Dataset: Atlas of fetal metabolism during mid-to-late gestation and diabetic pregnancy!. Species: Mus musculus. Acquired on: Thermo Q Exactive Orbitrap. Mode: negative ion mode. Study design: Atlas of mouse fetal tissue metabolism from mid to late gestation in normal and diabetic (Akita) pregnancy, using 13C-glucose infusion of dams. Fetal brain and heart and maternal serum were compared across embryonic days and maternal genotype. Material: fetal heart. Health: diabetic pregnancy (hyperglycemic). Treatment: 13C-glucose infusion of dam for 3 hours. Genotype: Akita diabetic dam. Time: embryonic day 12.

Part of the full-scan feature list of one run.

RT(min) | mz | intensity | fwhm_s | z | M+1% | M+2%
10.22 | 320.061 | 4.3e4 | 17 | - | - | -
10.22 | 156.004 | 3.7e4 | 20 | - | - | -
10.22 | 667.063 | 3.7e4 | 20 | 1 | 59 | 55
10.22 | 630.117 | 3.1e4 | 14 | - | - | -
10.22 | 254.981 | 2.3e4 | 20 | - | - | -
10.22 | 318.093 | 2.0e4 | 17 | - | - | -
10.22 | 322.068 | 2.0e4 | 13 | - | - | -
10.22 | 321.065 | 1.7e4 | 13 | - | - | -
10.22 | 112.014 | 1.3e4 | 20 | - | - | -
10.22 | 143.011 | 9.6e3 | 493 | - | - | -
10.22 | 251.165 | 9.3e3 | 459 | - | - | -
10.27 | 588.073 | 1.3e5 | 20 | 1 | 19 | -
10.27 | 210.971 | 1.1e5 | 17 | - | - | -
10.27 | 182.955 | 7.4e4 | 221 | - | - | -
10.27 | 288.949 | 6.1e4 | 20 | - | - | -
10.27 | 275.088 | 4.5e4 | 17 | - | - | -
10.27 | 144.944 | 4.2e4 | 17 | - | - | -
10.27 | 745.103 | 2.9e4 | 13 | - | - | -
10.27 | 262.953 | 2.9e4 | 27 | - | - | -
10.27 | 753.079 | 2.8e4 | 27 | - | - | -
10.27 | 209.975 | 2.7e4 | 20 | - | - | -
10.27 | 270.938 | 2.4e4 | 23 | - | - | -
10.27 | 184.951 | 2.3e4 | 99 | - | - | -
10.27 | 293.533 | 1.8e4 | 17 | - | - | -
10.27 | 132.994 | 1.6e4 | 13 | - | - | -
10.27 | 287.953 | 1.6e4 | 13 | - | - | -
10.27 | 327.119 | 1.3e4 | 17 | - | - | -
10.27 | 224.998 | 1.2e4 | 240 | - | - | -
10.27 | 198.014 | 1.2e4 | 17 | - | - | -
10.27 | 135.065 | 9.0e3 | 150 | - | - | -
10.27 | 242.103 | 8.5e3 | 127 | - | - | -
10.27 | 214.070 | 8.3e3 | 24 | - | - | -
10.33 | 150.961 | 8.0e4 | 20 | - | - | -
10.33 | 220.939 | 7.6e4 | 13 | - | - | -
10.33 | 300.075 | 7.1e4 | 17 | - | - | -
10.33 | 714.242 | 6.8e4 | 17 | 1 | 39 | -
10.33 | 610.111 | 5.5e4 | 20 | - | - | -
10.33 | 278.031 | 3.2e4 | 20 | - | - | -
10.33 | 128.967 | 3.0e4 | 20 | - | - | -
10.33 | 182.979 | 3.0e4 | 96 | - | - | -
10.33 | 736.225 | 2.9e4 | 17 | - | - | -
10.33 | 184.937 | 2.8e4 | 33 | - | - | -
10.33 | 204.998 | 2.7e4 | 20 | - | - | -
10.33 | 216.933 | 2.7e4 | 20 | - | - | -
10.33 | 128.979 | 2.6e4 | 20 | - | - | -
10.33 | 88.992 | 2.5e4 | 10 | - | - | -
10.33 | 208.946 | 2.2e4 | 20 | - | - | -
10.33 | 554.121 | 1.9e4 | 16 | - | - | -
10.33 | 304.552 | 1.8e4 | 20 | - | - | -
10.33 | 230.912 | 1.7e4 | 20 | - | - | -
10.33 | 168.959 | 1.7e4 | 20 | - | - | -
10.33 | 88.975 | 1.6e4 | 20 | - | - | -
10.33 | 148.966 | 1.6e4 | 13 | - | - | -
10.33 | 300.013 | 1.2e4 | 13 | - | - | -
10.33 | 682.610 | 1.1e4 | 13 | - | - | -
10.33 | 88.980 | 1.0e4 | 13 | - | - | -
10.33 | 166.935 | 9.7e3 | 13 | - | - | -
10.33 | 199.133 | 8.1e3 | 47 | - | - | -
10.38 | 261.072 | 1.4e5 | 20 | 1 | 14 | -
10.38 | 709.114 | 1.1e5 | 27 | 1 | 31 | -
10.38 | 88.996 | 6.0e4 | 23 | - | - | -
10.38 | 183.028 | 5.0e4 | 16 | - | - | -
10.38 | 186.964 | 5.0e4 | 23 | - | - | -
10.38 | 88.977 | 3.8e4 | 20 | - | - | -
10.38 | 89.009 | 3.6e4 | 16 | - | - | -
10.38 | 184.987 | 3.0e4 | 37 | - | - | -
10.38 | 88.990 | 2.6e4 | 16 | - | - | -
10.38 | 732.099 | 2.1e4 | 23 | - | - | -
10.38 | 290.054 | 2.0e4 | 13 | - | - | -
10.38 | 198.003 | 1.5e4 | 23 | - | - | -
10.38 | 171.909 | 1.5e4 | 16 | - | - | -
10.38 | 535.083 | 9.9e3 | 16 | - | - | -
10.38 | 145.086 | 8.8e3 | 37 | - | - | -
10.44 | 208.936 | 1.2e5 | 20 | - | - | -
10.44 | 169.984 | 9.2e4 | 16 | - | - | -
10.44 | 201.039 | 3.4e4 | 33 | - | - | -
10.44 | 230.918 | 2.3e4 | 20 | - | - | -
10.44 | 252.900 | 1.6e4 | 16 | - | - | -
10.44 | 184.969 | 1.5e4 | 27 | - | - | -
10.44 | 105.018 | 7.1e3 | 85 | - | - | -
10.49 | 308.047 | 1.5e5 | 23 | - | - | -
10.49 | 98.954 | 1.4e5 | 16 | - | - | -
10.49 | 298.026 | 9.2e4 | 13 | - | - | -
10.49 | 174.936 | 9.1e4 | 16 | - | - | -
10.49 | 196.922 | 8.7e4 | 13 | - | - | -
10.49 | 247.056 | 7.9e4 | 20 | 1 | 15 | -
10.49 | 238.891 | 7.4e4 | 16 | - | - | -
10.49 | 136.951 | 4.5e4 | 23 | - | - | -
10.49 | 336.858 | 4.3e4 | 16 | - | - | -
10.49 | 218.904 | 3.9e4 | 13 | - | - | -
10.49 | 246.061 | 3.8e4 | 20 | - | - | -
10.49 | 406.014 | 2.9e4 | 16 | - | - | -
10.49 | 232.882 | 2.9e4 | 16 | - | - | -
10.49 | 180.980 | 2.4e4 | 30 | - | - | -
10.49 | 427.995 | 2.3e4 | 16 | - | - | -
10.49 | 97.958 | 2.2e4 | 16 | - | - | -
10.49 | 196.931 | 2.2e4 | 13 | - | - | -
10.49 | 395.087 | 2.1e4 | 20 | - | - | -
10.49 | 341.990 | 2.0e4 | 13 | - | - | -
10.49 | 232.874 | 1.9e4 | 13 | - | - | -
10.49 | 120.936 | 1.9e4 | 20 | - | - | -
10.49 | 222.041 | 1.7e4 | 16 | - | - | -
10.49 | 313.003 | 1.6e4 | 33 | - | - | -
10.49 | 229.046 | 1.6e4 | 13 | - | - | -
10.49 | 336.867 | 1.5e4 | 13 | - | - | -
10.49 | 96.983 | 1.5e4 | 20 | - | - | -
10.49 | 404.043 | 1.3e4 | 13 | - | - | -
10.49 | 310.043 | 1.3e4 | 13 | - | - | -
10.49 | 222.014 | 1.0e4 | 13 | - | - | -
10.49 | 156.938 | 8.9e3 | 23 | - | - | -
10.54 | 158.933 | 1.7e5 | 23 | - | - | -
10.54 | 254.990 | 8.7e4 | 17 | 1 | 17 | -
10.54 | 152.916 | 6.5e4 | 20 | - | - | -
10.54 | 155.008 | 6.0e4 | 17 | - | - | -
10.54 | 216.918 | 4.8e4 | 27 | - | - | -
10.54 | 136.939 | 4.6e4 | 20 | - | - | -
10.54 | 192.909 | 4.2e4 | 23 | - | - | -
10.54 | 330.029 | 4.0e4 | 23 | - | - | -
10.54 | 260.873 | 3.8e4 | 20 | - | - | -
10.54 | 180.941 | 3.3e4 | 20 | - | - | -
10.54 | 134.915 | 3.2e4 | 20 | - | - | -
10.54 | 238.900 | 2.9e4 | 23 | - | - | -
10.54 | 234.004 | 2.8e4 | 20 | - | - | -
10.54 | 176.931 | 2.7e4 | 23 | - | - | -
10.54 | 96.948 | 2.7e4 | 16 | - | - | -
10.54 | 174.907 | 2.7e4 | 23 | - | - | -
10.54 | 286.003 | 2.7e4 | 23 | - | - | -
10.54 | 261.011 | 2.2e4 | 17 | - | - | -
10.54 | 254.856 | 1.9e4 | 13 | - | - | -
10.54 | 254.865 | 1.4e4 | 17 | - | - | -
10.54 | 202.923 | 1.3e4 | 17 | - | - | -
10.54 | 240.880 | 1.2e4 | 23 | - | - | -
10.54 | 236.911 | 9.5e3 | 13 | - | - | -
10.54 | 107.933 | 7.4e3 | 62 | - | - | -
10.60 | 203.055 | 8.0e4 | 20 | - | - | -
10.60 | 224.905 | 7.5e4 | 27 | - | - | -
10.60 | 224.019 | 3.3e4 | 20 | - | - | -
10.60 | 307.985 | 2.7e4 | 27 | - | - | -
10.60 | 158.008 | 2.7e4 | 20 | - | - | -
10.60 | 86.023 | 2.6e4 | 37 | - | - | -
10.60 | 258.882 | 2.0e4 | 27 | - | - | -
10.60 | 242.904 | 1.5e4 | 20 | - | - | -
10.60 | 306.046 | 1.5e4 | 17 | - | - | -
10.60 | 276.972 | 1.2e4 | 17 | - | - | -
10.60 | 625.184 | 1.0e4 | 17 | - | - | -
10.60 | 347.977 | 1.0e4 | 14 | - | - | -
10.60 | 97.039 | 7.3e3 | 44 | - | - | -
10.66 | 264.898 | 2.3e4 | 24 | - | - | -
10.66 | 260.882 | 1.7e4 | 20 | - | - | -
10.66 | 104.034 | 8.4e3 | 45 | - | - | -
10.71 | 130.021 | 1.7e5 | 21 | - | - | -
10.71 | 131.025 | 6.9e4 | 17 | - | - | -
10.71 | 182.898 | 4.5e4 | 35 | - | - | -
10.71 | 112.011 | 3.2e4 | 17 | - | - | -
10.71 | 354.060 | 1.6e4 | 14 | - | - | -
10.71 | 270.056 | 7.4e3 | 17 | - | - | -
10.71 | 304.032 | 7.4e3 | 14 | - | - | -
10.71 | 72.992 | 7.3e3 | 45 | - | - | -
10.77 | 189.039 | 1.4e5 | 18 | - | - | -
10.77 | 176.018 | 1.1e5 | 17 | - | - | -
10.77 | 182.937 | 7.8e4 | 27 | - | - | -
10.77 | 111.007 | 7.8e4 | 21 | - | - | -
10.77 | 94.992 | 6.3e4 | 102 | - | - | -
10.77 | 136.014 | 5.0e4 | 24 | - | - | -
10.77 | 177.022 | 3.5e4 | 21 | - | - | -
10.77 | 86.031 | 2.0e4 | 18 | - | - | -
10.77 | 610.088 | 2.0e4 | 21 | - | - | -
10.77 | 607.078 | 1.8e4 | 14 | - | - | -
10.77 | 181.013 | 1.5e4 | 18 | - | - | -
10.77 | 113.014 | 1.4e4 | 14 | - | - | -
10.77 | 167.052 | 1.2e4 | 551 | - | - | -
10.77 | 442.016 | 1.1e4 | 21 | - | - | -
10.83 | 366.025 | 8.1e4 | 17 | 1 | 27 | 21
10.83 | 604.068 | 5.4e4 | 18 | 1 | 41 | -
10.83 | 187.023 | 3.7e4 | 18 | - | - | -
10.83 | 372.046 | 3.1e4 | 17 | - | - | -
10.83 | 388.007 | 2.3e4 | 17 | - | - | -
10.83 | 369.036 | 2.2e4 | 17 | - | - | -
10.83 | 482.960 | 2.0e4 | 35 | - | - | -
10.83 | 237.040 | 2.0e4 | 24 | - | - | -
10.83 | 180.951 | 1.8e4 | 113 | - | - | -
10.83 | 606.074 | 1.8e4 | 18 | - | - | -
10.83 | 262.056 | 1.7e4 | 14 | - | - | -
10.89 | 163.014 | 2.0e4 | 21 | - | - | -
10.89 | 154.964 | 1.6e4 | 14 | - | - | -
10.89 | 174.946 | 1.4e4 | 129 | - | - | -
10.89 | 207.004 | 1.4e4 | 21 | - | - | -
10.89 | 280.872 | 1.3e4 | 96 | - | - | -
10.89 | 174.917 | 1.1e4 | 96 | - | - | -
10.89 | 201.985 | 1.0e4 | 69 | - | - | -
10.89 | 252.032 | 7.7e3 | 38 | - | - | -
10.89 | 267.957 | 7.4e3 | 38 | - | - | -
10.89 | 116.906 | 6.9e3 | 45 | - | - | -
10.95 | 209.008 | 1.0e5 | 17 | - | - | -
10.95 | 118.950 | 5.3e4 | 423 | - | - | -
10.95 | 136.961 | 3.3e4 | 110 | - | - | -
10.95 | 192.918 | 2.8e4 | 107 | - | - | -
10.95 | 157.013 | 2.3e4 | 17 | - | - | -
10.95 | 166.060 | 1.3e4 | 176 | - | - | -
10.95 | 190.998 | 1.1e4 | 14 | - | - | -
